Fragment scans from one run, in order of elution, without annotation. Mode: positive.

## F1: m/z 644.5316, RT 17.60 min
0-10% at m/z 303.2740 337.3705 364.3811.
10-100% at m/z 361.1778 362.2364 339.2472 340.2398 359.2994 305.2431 360.2681.

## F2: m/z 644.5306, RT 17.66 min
0-10% at m/z 306.2104 303.2195 337.3701.
10-100% at m/z 361.2170 362.3288 339.2466 340.3447 360.1357 359.2420 305.2273.

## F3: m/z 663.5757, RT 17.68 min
0-10% at m/z 287.2220 362.2990 269.2190.
10-100% at m/z 646.3268 341.2290 342.2519 607.2049 628.4171 551.1575 288.2383.

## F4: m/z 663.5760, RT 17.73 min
0-10% at m/z 362.2540.
10-100% at m/z 646.3829 342.2755 341.2546 607.2950 628.4420 551.1308 288.2606 287.1808 361.2121.

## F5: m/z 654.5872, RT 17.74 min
10-100% at m/z 493.4262 465.4101 355.2709 381.3199 380.2441 356.2310 517.7870 577.4673 636.8626 437.4341.

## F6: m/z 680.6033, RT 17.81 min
0-10% at m/z 634.3148 282.9577 491.5943.
10-100% at m/z 519.3742 383.2600 463.3526 663.3209 611.9612 645.3821 263.1525.

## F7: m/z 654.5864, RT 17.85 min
10-100% at m/z 493.4016 465.4439 381.2909 355.2612 637.6197 636.8053 585.8330 356.1740 577.1454 383.3199.

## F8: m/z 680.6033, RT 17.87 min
0-10% at m/z 612.2692 407.3903 437.3123 435.2526 544.6788.
10-100% at m/z 519.3526 463.3992 383.2924 634.4763 662.6022.

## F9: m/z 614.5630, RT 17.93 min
10-100% at m/z 597.2766 579.4178 314.3137 340.2747 313.2432 341.3240 356.9568 315.3461 358.9471 339.2277.

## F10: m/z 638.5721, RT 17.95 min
0-10% at m/z 602.9466 263.3070.
10-100% at m/z 603.4593 339.2248 621.4111 341.2866 620.7493 337.2117.

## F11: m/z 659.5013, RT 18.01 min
10-100% at m/z 642.4013 515.3253 591.0994 314.9856 487.2876 290.8674 493.4659 377.2715 641.7007 522.7725.

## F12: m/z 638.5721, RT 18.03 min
0-10% at m/z 602.9417 359.0646 263.2756 311.3473.
10-100% at m/z 603.4567 339.2323 621.4861 341.2542 620.9673 337.2100.

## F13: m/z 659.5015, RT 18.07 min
10-100% at m/z 590.8120 641.2768 487.4168 642.1026 599.5331 613.0649 515.4280 521.5369 314.2780 519.4125.

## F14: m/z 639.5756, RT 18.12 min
0-10% at m/z 337.1603 338.2289.
10-100% at m/z 604.4466 622.4463 339.2122 621.7318 340.2491 603.4895 341.3260 342.4094.

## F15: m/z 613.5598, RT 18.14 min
10-100% at m/z 578.4290 596.5070 358.0176 357.0850 356.0880 314.2899 313.3104 355.0926 340.3654 339.3356.

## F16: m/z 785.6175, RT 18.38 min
10-100% at m/z 648.9014 716.6762 768.2683 529.3482 767.5966 624.4633 623.5029 717.7288 727.6409 597.4859.

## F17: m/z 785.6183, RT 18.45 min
10-100% at m/z 768.3143 768.8719 598.4135 529.4689 439.4124 528.2607 716.5432 440.3171 767.6940 597.5814.

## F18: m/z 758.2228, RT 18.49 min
0-10% at m/z 740.6459 354.9492 414.9286 265.0468 221.1681 248.9429.
10-100% at m/z 280.9804 502.8604 428.9380 341.0689.

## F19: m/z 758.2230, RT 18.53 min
0-10% at m/z 355.0919 414.9253 740.5451 265.0134 248.9697 221.1358.
10-100% at m/z 281.0322 502.8596 428.9600 341.0248.

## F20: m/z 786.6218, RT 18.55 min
10-100% at m/z 769.4734 717.7444 768.5583 718.6130 646.1995 649.8260 439.3595 598.5434 465.4799 235.9200.

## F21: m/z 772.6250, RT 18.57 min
0-10% at m/z 257.0993 617.8070.
10-100% at m/z 197.1111 515.4189 489.4053 727.7384 635.8380 703.8248 573.4425 636.8568.

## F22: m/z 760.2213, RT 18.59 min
10-100% at m/z 281.0083 742.5394 282.0351 283.0094 504.8976 431.0004 503.9763 598.5161 502.9737 429.9376.

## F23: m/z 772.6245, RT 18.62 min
10-100% at m/z 197.0460 703.7487 727.7026 727.1762 516.1965 599.4797 755.5186 515.3641 489.4549 237.1416.

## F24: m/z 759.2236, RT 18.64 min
10-100% at m/z 281.0052 741.4708 282.0012 597.4287 503.9357 463.3081 502.7877 428.9757 430.0516 340.9778.

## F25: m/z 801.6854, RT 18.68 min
0-10% at m/z 733.8045 732.8107 784.0306 651.9874 674.7717 712.9515 545.2255.
10-100% at m/z 184.0301 783.4916 664.7214.

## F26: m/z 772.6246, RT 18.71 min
10-100% at m/z 197.1427 728.4624 632.4930 705.8102 704.7632 516.2892 636.8224 710.4986 755.7667 599.4658.

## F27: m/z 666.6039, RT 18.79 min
10-100% at m/z 311.3084 339.1948 367.3448 649.2889 648.5137 631.6213 369.3672 598.6912 337.3961 309.1711.

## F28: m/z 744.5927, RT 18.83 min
10-100% at m/z 573.5960 727.5563 676.6363 600.5591 597.5176 675.5412 313.3800 445.2317 676.0426 608.9561.

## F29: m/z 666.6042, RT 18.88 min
10-100% at m/z 631.6284 369.3331 649.6018 311.3199 339.2810 367.3426 598.8541 648.6157 466.3556 609.3478.

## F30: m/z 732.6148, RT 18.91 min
0-10% at m/z 545.4782 465.4661.
10-100% at m/z 715.4619 571.3657 463.2729 435.3417 437.3084 599.5676 697.4125 461.3217.

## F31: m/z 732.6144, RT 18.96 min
0-10% at m/z 411.4212 491.3968.
10-100% at m/z 715.4643 571.4073 463.2731 435.3131 599.4255 437.2498 697.5866 461.2515.

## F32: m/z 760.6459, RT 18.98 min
0-10% at m/z 598.4540.
10-100% at m/z 743.4930 599.5360 280.9855 463.2891 504.9467 283.0091 742.4832 282.0201 465.3557.

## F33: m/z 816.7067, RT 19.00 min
0-10% at m/z 748.7554 797.4929 747.6928 487.3432 534.4012 601.7363.
10-100% at m/z 184.0423 798.7825 185.1306 798.1111.

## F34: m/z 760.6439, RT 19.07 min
0-10% at m/z 282.0387.
10-100% at m/z 743.5029 599.4452 463.3163 742.5482 281.1082 504.8821 598.4800 283.0655 465.3689.

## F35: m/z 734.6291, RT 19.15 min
0-10% at m/z 439.3915 461.3558 435.3617 601.5004.
10-100% at m/z 573.4040 463.2945 717.4512 437.2631 699.4526 465.3529.

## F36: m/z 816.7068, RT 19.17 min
0-10% at m/z 797.6662 748.7914 536.3866 327.3450 747.7169 603.5909 671.3230.
10-100% at m/z 184.1593 798.5535 185.1165.

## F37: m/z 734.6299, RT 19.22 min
0-10% at m/z 439.4081 465.3662 461.2962 601.5356 547.3461.
10-100% at m/z 573.4172 463.2984 717.4258 437.2840 699.4954.

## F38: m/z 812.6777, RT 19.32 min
10-100% at m/z 795.5704 794.6625 597.5685 555.2824 465.2152 516.9258 596.4675 337.3518 777.4482 571.5721.

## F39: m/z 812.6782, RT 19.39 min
10-100% at m/z 795.5311 794.5698 597.4393 571.5571 466.4529 465.2845 517.5820 555.4866 515.4915 596.3550.

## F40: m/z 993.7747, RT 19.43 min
0-10% at m/z 311.3710 331.1028 364.3012 293.3348 267.2378.
10-100% at m/z 674.5296 976.5455 648.4476 390.3554 977.0632.

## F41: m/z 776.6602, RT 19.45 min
10-100% at m/z 707.9091 708.6416 351.3148 573.4141 472.5043 487.4040 545.2139 610.6047 499.5866 759.6879.

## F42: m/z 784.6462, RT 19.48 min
10-100% at m/z 439.2954 767.4929 463.2851 623.3679 597.4038 311.1869 511.3171 487.3237 489.3299 293.2196.

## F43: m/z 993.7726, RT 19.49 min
0-10% at m/z 267.3115 285.2495 692.6738 265.2966 362.2874.
10-100% at m/z 674.4321 648.3981 976.6414 390.3701 364.4198.

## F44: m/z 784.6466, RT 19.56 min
10-100% at m/z 439.3093 767.5177 463.3098 623.4206 597.3743 311.1826 293.2066 511.2918 487.4151 489.3956.

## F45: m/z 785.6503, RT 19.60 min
10-100% at m/z 439.3139 767.5349 463.2792 768.5479 440.3111 623.4296 311.1682 511.3114 597.4304 293.1788.

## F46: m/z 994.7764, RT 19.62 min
0-10% at m/z 391.4058 293.1335.
10-100% at m/z 675.4098 977.5242 674.4226 649.4191 648.3702 390.2716 978.0724 364.2025.

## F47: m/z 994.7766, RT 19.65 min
0-10% at m/z 648.4196 267.1958 976.7870 365.3459.
10-100% at m/z 675.4335 977.6109 674.3882 649.4752 390.2998 364.2796.

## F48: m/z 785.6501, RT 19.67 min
10-100% at m/z 439.2742 767.5019 463.2925 623.4216 768.5247 311.2098 440.2555 511.3123 293.1604 597.4021.

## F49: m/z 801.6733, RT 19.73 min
10-100% at m/z 783.3857 784.3972 732.8687 597.5212 573.3548 518.4283 600.5603 657.5013 471.5517 351.3058.

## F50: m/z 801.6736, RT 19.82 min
10-100% at m/z 783.4943 732.7704 784.2631 545.5300 544.5098 754.7856 473.3802 601.3066 505.7914 559.5297.

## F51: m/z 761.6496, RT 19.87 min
0-10% at m/z 439.3471 465.3174 725.4901.
10-100% at m/z 743.5825 463.3066 599.4190 744.5309 600.4335 464.3490 573.4283.

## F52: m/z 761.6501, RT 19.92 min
0-10% at m/z 465.3578 725.4686.
10-100% at m/z 743.5226 463.3121 599.4361 744.5678 600.4308 573.4352 439.3056 464.3576.

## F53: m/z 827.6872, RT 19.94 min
10-100% at m/z 809.7052 599.5308 810.7395 758.7470 571.4948 557.7348 531.7626 529.3763 215.1944 782.2134.

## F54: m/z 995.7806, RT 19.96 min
10-100% at m/z 676.4103 675.4247 978.6507 650.4397 674.3622 391.3412 649.5079 390.3879 364.3245 267.2464.

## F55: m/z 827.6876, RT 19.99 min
10-100% at m/z 809.5770 810.5769 571.3633 599.7009 690.7658 600.3411 597.5812 808.8181 337.2281 545.6511.

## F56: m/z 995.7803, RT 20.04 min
0-10% at m/z 960.6510.
10-100% at m/z 675.4264 978.6592 676.4720 649.4348 650.5407 674.5236 390.3058 391.3181 364.2922.

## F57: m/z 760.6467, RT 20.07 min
0-10% at m/z 465.3618 725.4945 489.3152 461.2789 491.3098.
10-100% at m/z 743.4767 599.4300 463.3002 573.4198 439.3307.

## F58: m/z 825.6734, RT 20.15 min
10-100% at m/z 807.5033 597.3491 808.5801 599.5162 529.4923 479.3366 595.5344 598.5314 557.4989 527.3463.

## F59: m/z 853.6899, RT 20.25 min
10-100% at m/z 597.5226 599.6808 835.6971 836.5941 645.6475 573.4985 641.3616 784.9160 533.2247 223.1389.

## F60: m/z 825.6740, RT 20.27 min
10-100% at m/z 807.5576 808.6713 597.3502 599.3333 598.4536 527.4606 479.4240 531.3628 569.6055 595.5293.

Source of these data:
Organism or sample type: Mus musculus
Acquired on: LTQ-FT Thermo Scientific
Sample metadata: method: TG positive mode LC-MS, LTQ ion trap; treatment: fasted, normal chow diet; material: hepatocyte lipid droplets; genotype: wild type
Study: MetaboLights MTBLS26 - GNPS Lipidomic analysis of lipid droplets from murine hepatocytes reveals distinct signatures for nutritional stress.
